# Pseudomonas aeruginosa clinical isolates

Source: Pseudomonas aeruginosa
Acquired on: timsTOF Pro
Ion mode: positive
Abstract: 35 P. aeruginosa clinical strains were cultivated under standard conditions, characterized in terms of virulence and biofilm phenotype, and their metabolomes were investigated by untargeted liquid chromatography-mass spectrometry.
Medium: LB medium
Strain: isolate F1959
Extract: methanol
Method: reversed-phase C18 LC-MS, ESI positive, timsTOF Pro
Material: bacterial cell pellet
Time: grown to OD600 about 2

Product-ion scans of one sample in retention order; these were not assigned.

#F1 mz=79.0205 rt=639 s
46.994 42
61.010 114
62.018 79
62.989 45
63.997 999
79.021 543

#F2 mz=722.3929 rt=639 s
70.064 237
72.082 133
134.043 145
169.133 145
197.127 229
199.111 275
217.134 220
523.791 127
618.244 171
722.393 999

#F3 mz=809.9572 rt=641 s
70.065 315
126.054 219
197.127 116
245.126 143
263.137 533
360.193 999
361.191 131
382.215 116
630.374 123
809.960 231

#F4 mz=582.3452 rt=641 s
70.064 999
86.095 148
147.079 182
159.094 142
227.104 224
229.156 199
244.130 877
245.130 165
411.743 139
497.219 128

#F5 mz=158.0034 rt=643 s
55.053 91
55.935 90
56.963 80
63.998 328
65.993 86
72.986 280
79.021 999
90.952 73
116.977 417
138.951 75

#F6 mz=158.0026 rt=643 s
55.934 50
63.998 269
69.044 50
72.986 234
79.020 999
80.019 56
80.025 61
106.991 52
116.977 425
130.065 60

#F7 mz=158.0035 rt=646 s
62.990 60
63.997 492
72.986 339
78.984 65
79.021 999
88.992 95
97.047 84
100.992 60
115.969 86
116.976 175

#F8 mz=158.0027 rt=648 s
61.011 42
63.002 54
63.998 206
72.986 73
79.021 999
81.016 96
106.992 67
116.977 602

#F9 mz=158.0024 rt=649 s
46.994 45
55.055 45
60.986 45
63.998 130
72.985 157
79.021 999
116.976 210

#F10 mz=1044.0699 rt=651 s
70.065 197
86.095 272
120.084 175
126.054 194
245.115 999
246.117 166
583.322 328
827.423 733
828.423 241
1044.072 905

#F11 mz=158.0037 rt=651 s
46.994 88
63.001 155
63.997 290
72.985 264
79.021 999
81.019 82
88.992 111
112.995 80
116.976 250
130.064 116

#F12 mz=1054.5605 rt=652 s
168.121 136
200.140 134
231.117 139
828.422 147
849.406 170
941.001 309
941.496 164
1044.572 300
1045.068 273
1054.564 999

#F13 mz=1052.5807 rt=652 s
86.095 267
200.141 316
245.111 714
583.327 402
584.325 312
827.423 579
1033.605 303
1043.570 999
1044.063 411
1044.569 443

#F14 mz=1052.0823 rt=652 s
198.121 172
245.112 999
397.243 203
827.426 343
828.424 272
935.553 190
1032.603 228
1043.573 990
1044.071 818
1044.574 418

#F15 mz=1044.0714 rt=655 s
70.065 241
245.113 999
246.118 144
455.264 150
583.326 228
584.325 204
827.420 378
828.420 164
1032.603 144
1044.072 839

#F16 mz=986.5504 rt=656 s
70.064 408
126.057 89
211.143 224
245.113 999
296.198 92
583.327 144
638.355 99
827.421 258
828.419 117
986.547 243

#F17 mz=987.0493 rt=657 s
211.143 125
217.133 143
245.113 999
246.115 149
427.271 115
584.325 139
827.420 270
828.421 181
864.500 166
987.046 754

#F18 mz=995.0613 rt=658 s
167.117 211
195.113 262
245.113 999
583.320 285
638.356 223
827.427 252
836.468 213
986.544 288
987.048 647
987.554 573

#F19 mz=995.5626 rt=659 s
70.064 423
245.112 999
246.112 281
583.324 255
638.352 394
827.419 230
828.429 222
986.550 536
987.055 321
987.554 769

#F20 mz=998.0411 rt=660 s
70.064 153
72.078 121
86.097 243
183.150 134
245.111 258
325.199 207
554.005 124
851.570 124
929.547 166
998.039 999

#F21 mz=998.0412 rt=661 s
98.065 319
245.112 411
355.164 347
519.779 269
856.214 354
909.340 439
932.988 312
941.038 319
988.045 687
998.041 999

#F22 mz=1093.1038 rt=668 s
199.107 716
227.103 567
229.118 333
344.183 679
345.181 400
583.329 706
638.353 347
926.489 999
927.484 481
1093.106 896

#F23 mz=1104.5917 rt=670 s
86.096 213
472.293 162
620.343 178
638.348 261
698.889 237
847.217 162
990.534 336
991.029 253
991.533 458
1104.590 999

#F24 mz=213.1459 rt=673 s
93.056 140
111.118 164
155.062 146
169.076 999
170.083 245
171.960 140
176.153 146
198.081 327
199.083 164
213.143 164

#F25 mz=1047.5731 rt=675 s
70.066 226
87.097 107
311.206 84
344.177 98
555.313 86
758.634 109
872.079 91
896.137 116
1038.085 95
1047.576 999

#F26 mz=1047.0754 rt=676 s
183.109 129
211.144 129
229.120 132
804.960 144
859.074 149
876.496 135
943.444 146
1037.085 454
1037.588 350
1047.075 999

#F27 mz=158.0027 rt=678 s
55.935 73
63.997 352
69.068 91
72.986 222
79.021 999
88.993 91
93.069 71
97.100 255
106.992 103
116.976 726

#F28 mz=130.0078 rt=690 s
56.048 294
60.985 999
62.928 138
62.982 281
78.996 130
87.992 130
88.981 205
88.992 502
91.056 124
116.966 95

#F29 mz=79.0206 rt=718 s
61.010 112
62.018 78
62.989 52
63.997 999
79.021 465

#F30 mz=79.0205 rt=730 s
61.010 167
62.017 74
63.997 999
79.021 423

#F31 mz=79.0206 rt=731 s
46.994 57
61.010 211
62.989 53
63.997 999
79.021 440

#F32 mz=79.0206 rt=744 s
46.994 42
61.011 107
62.018 44
62.989 45
63.997 999
79.021 402

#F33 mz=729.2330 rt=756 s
70.979 365
193.037 157
221.026 201
223.042 442
225.059 178
241.053 188
499.142 999
500.146 324
517.154 423
518.154 155

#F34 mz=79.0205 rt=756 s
45.986 63
46.994 178
48.973 158
61.010 142
62.018 110
63.997 999
79.021 438

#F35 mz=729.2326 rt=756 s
70.980 563
193.033 252
221.025 436
223.043 833
225.060 288
241.055 175
499.143 999
500.148 276
517.153 365
518.155 202

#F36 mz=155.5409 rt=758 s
56.965 223
63.022 136
72.987 113
74.015 90
79.021 157
110.974 87
115.054 999
116.057 172
141.071 201
152.061 450

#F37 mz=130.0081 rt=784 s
46.986 92
60.986 999
62.981 122
68.951 139
73.028 89
80.991 100
88.993 474
90.987 78
106.990 63
118.993 48

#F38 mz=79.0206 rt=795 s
46.994 52
61.010 119
62.018 73
63.997 999
79.020 653

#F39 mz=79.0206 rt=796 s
61.010 137
62.017 77
62.989 64
63.997 999
79.021 463

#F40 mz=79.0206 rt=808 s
48.973 55
61.010 125
62.019 70
62.989 64
63.997 999
79.021 620

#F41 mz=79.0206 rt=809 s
46.995 48
48.973 66
61.010 135
62.018 98
62.989 54
63.997 999
79.021 515

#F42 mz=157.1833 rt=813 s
60.986 149
63.998 80
72.080 999
72.936 172
72.986 333
78.983 90
78.997 80
81.999 80
106.064 96
115.053 92

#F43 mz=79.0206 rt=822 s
46.995 69
61.011 173
62.017 65
62.989 68
63.997 999
65.478 46
79.021 567

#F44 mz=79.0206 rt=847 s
46.994 58
61.010 171
62.018 74
62.990 85
63.997 999
69.486 42
79.021 464

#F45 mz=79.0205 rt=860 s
46.995 45
61.009 100
62.018 97
62.990 71
63.997 999
79.020 386

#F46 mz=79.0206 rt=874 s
46.993 46
60.481 42
61.011 133
62.017 69
62.990 45
63.997 999
79.020 641

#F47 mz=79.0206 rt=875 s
46.994 192
48.973 69
61.010 49
62.989 142
63.997 999
79.020 155

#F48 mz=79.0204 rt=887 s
46.995 210
48.973 194
59.966 90
61.010 96
62.018 65
62.989 186
63.997 999
64.974 54
65.001 56
79.021 73

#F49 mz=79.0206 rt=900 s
61.010 114
63.997 999
79.021 480

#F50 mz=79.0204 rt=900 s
46.994 301
48.973 296
54.496 135
61.010 63
62.018 56
62.990 134
63.997 999
64.972 44
68.500 95
79.022 65

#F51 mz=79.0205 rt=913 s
46.994 80
48.973 69
61.010 135
62.020 40
63.997 999
79.021 315

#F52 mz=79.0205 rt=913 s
48.974 68
61.009 173
63.997 999
79.020 373

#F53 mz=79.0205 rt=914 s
46.995 80
48.973 69
61.010 174
62.017 57
62.989 64
63.997 999
79.020 462

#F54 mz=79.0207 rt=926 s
61.010 150
62.018 47
62.990 97
63.997 999
79.021 337

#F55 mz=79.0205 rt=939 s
45.985 67
61.010 254
62.018 124
63.997 999
79.021 523

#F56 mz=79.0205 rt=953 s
45.987 166
46.994 506
48.990 92
50.969 121
54.495 87
62.018 107
62.990 222
63.998 999
68.500 94
79.019 92

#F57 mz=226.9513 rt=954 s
55.935 102
83.081 105
90.976 999
97.047 145
100.972 111
113.045 88
129.069 88
142.051 85
162.091 145
168.948 80

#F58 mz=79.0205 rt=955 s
45.976 52
46.994 99
61.011 121
62.017 94
62.988 47
63.997 999
65.478 61
79.021 336

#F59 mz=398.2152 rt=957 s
81.018 999
90.977 90
94.028 195
118.971 97
150.088 238
165.113 207
168.080 105
194.117 312
210.108 236
282.128 215

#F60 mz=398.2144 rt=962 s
81.017 999
94.026 166
111.005 140
122.057 159
156.080 174
165.091 166
166.118 166
188.082 163
194.115 329
265.169 163

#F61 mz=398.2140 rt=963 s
81.018 999
88.977 162
94.026 127
95.015 193
108.043 146
118.923 127
136.932 250
150.088 203
194.116 289
210.114 241

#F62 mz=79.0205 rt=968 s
45.987 62
46.993 212
47.965 86
48.973 67
62.017 111
62.990 168
63.997 999
77.038 42

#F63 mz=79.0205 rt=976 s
61.010 120
62.018 70
63.997 999
79.021 363

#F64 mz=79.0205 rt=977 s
61.009 61
62.018 122
62.989 67
63.997 999
67.996 41
79.021 378

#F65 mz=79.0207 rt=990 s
46.994 131
47.967 43
48.973 81
61.010 190
62.989 201
63.997 999
65.478 164
79.021 600

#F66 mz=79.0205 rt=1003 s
61.010 77
62.018 72
63.997 999
65.478 72
77.038 109
79.020 378

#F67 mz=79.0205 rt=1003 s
46.994 73
61.012 72
62.989 104
63.997 999
79.021 617

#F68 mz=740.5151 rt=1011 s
69.069 271
90.977 225
120.967 351
164.010 999
265.243 248
577.521 267
599.501 271
600.503 221
697.473 236
740.522 412

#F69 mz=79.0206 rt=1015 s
46.994 152
61.010 130
62.990 62
63.997 999
79.021 357

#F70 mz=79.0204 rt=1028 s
46.993 94
48.973 101
61.010 217
62.019 89
63.997 999
79.021 707

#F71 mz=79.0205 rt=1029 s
46.993 105
61.011 51
62.017 51
63.997 999
79.021 339

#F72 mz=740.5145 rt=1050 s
69.069 197
120.969 258
145.997 166
164.009 999
164.998 156
577.520 306
599.502 384
600.500 289
697.476 476
740.518 802

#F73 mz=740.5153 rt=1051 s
67.053 128
120.966 305
164.009 999
195.003 110
577.521 121
599.501 225
600.497 114
697.471 182
738.497 89
740.511 251

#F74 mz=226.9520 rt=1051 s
59.036 110
83.085 138
88.075 141
90.976 999
100.978 119
147.114 104
168.083 94
180.117 135
186.007 97
194.134 129

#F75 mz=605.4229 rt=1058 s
89.061 95
161.083 113
191.029 71
193.144 110
203.106 61
214.161 86
318.951 66
403.245 61
541.283 71
605.422 999

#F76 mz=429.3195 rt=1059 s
81.017 75
90.977 166
101.070 87
158.966 268
162.053 77
172.106 104
194.110 84
226.950 232
302.828 123
429.319 999

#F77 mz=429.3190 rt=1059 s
77.004 93
86.096 74
90.979 61
158.965 137
224.941 86
241.138 120
355.179 110
371.169 84
380.737 93
429.319 999

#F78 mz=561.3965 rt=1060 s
72.080 127
220.933 142
263.021 62
290.918 78
291.121 57
305.096 57
552.311 88
559.520 39
559.842 88
561.396 999

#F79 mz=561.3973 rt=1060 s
82.944 100
90.978 124
233.044 80
292.205 69
293.143 53
314.850 53
391.280 53
408.218 64
559.353 53
561.396 999

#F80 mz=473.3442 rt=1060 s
101.098 104
282.011 49
319.213 60
336.933 63
339.161 90
393.287 63
433.277 41
442.218 38
473.346 999

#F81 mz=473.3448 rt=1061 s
82.041 54
95.087 76
129.987 63
137.067 40
171.020 47
219.102 42
278.853 45
283.115 98
359.136 107
473.344 999

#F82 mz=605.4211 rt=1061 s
90.976 80
156.959 55
174.938 96
194.117 78
259.074 62
279.152 71
527.099 66
588.082 73
603.431 71
605.423 999

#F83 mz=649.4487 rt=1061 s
62.982 113
90.974 134
215.000 127
242.078 134
246.113 109
268.964 124
294.933 138
448.130 120
566.130 138
649.448 999

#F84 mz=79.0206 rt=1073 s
46.994 406
47.965 140
47.995 124
48.974 380
48.991 244
54.497 206
62.016 114
62.989 254
63.997 999
64.986 114

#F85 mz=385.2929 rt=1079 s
118.924 112
132.047 97
142.938 56
167.053 92
172.116 89
199.079 109
316.158 84
320.345 46
385.293 999

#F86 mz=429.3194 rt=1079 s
90.977 338
101.072 133
122.095 81
158.967 75
194.111 94
226.949 146
274.921 53
363.216 55
390.267 60
429.320 999

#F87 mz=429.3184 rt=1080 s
90.977 92
95.085 73
154.982 79
165.114 105
194.117 86
224.942 90
230.081 83
302.888 62
303.974 90
429.318 999

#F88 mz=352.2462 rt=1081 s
80.947 100
81.018 999
94.026 296
108.043 147
109.050 150
122.059 146
127.093 100
136.074 121
165.112 241
194.117 509

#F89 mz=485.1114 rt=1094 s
80.946 141
89.061 214
136.044 72
148.074 95
155.128 118
216.928 75
227.033 98
261.225 113
313.276 136
485.112 999

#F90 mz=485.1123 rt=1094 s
90.977 68
95.092 67
96.921 45
136.932 42
156.957 70
158.153 56
216.922 74
226.061 78
290.917 52
485.111 999

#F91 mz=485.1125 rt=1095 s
73.028 26
81.018 33
101.059 24
150.975 27
156.954 33
166.122 20
184.986 25
207.035 21
314.285 20
485.113 999

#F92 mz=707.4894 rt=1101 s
80.948 59
158.967 81
174.938 62
226.955 83
240.918 59
242.927 112
376.255 66
386.792 64
476.147 76
707.489 999

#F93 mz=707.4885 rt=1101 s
81.069 85
90.976 163
91.057 72
109.064 85
120.971 80
183.177 74
207.002 61
565.518 152
573.034 65
707.487 999

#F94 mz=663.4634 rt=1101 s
80.947 50
142.938 58
156.953 47
158.968 50
165.114 58
166.119 61
394.812 50
569.722 48
661.890 65
663.463 999

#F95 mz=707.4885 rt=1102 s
55.052 104
81.068 129
91.058 123
174.128 96
206.905 96
238.159 99
286.063 93
304.854 112
565.524 156
707.488 999

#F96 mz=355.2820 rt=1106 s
61.010 379
79.020 105
89.041 86
97.099 92
99.063 88
101.043 337
113.080 223
117.074 90
209.170 90
355.284 999

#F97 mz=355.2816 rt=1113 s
61.010 304
75.025 107
85.047 146
97.047 108
99.061 294
101.043 355
111.063 98
113.078 337
156.954 92
355.283 999

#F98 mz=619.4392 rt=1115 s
80.946 88
88.995 80
125.989 61
237.108 59
289.098 93
331.230 61
350.058 83
532.851 59
617.589 64
619.438 999

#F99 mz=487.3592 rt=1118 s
82.944 43
84.963 37
90.977 109
156.954 66
158.964 76
195.116 39
216.926 37
238.137 43
261.151 51
487.359 999

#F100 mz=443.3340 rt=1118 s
59.049 55
80.947 48
170.970 39
197.884 49
202.167 28
241.998 45
262.889 33
443.335 999
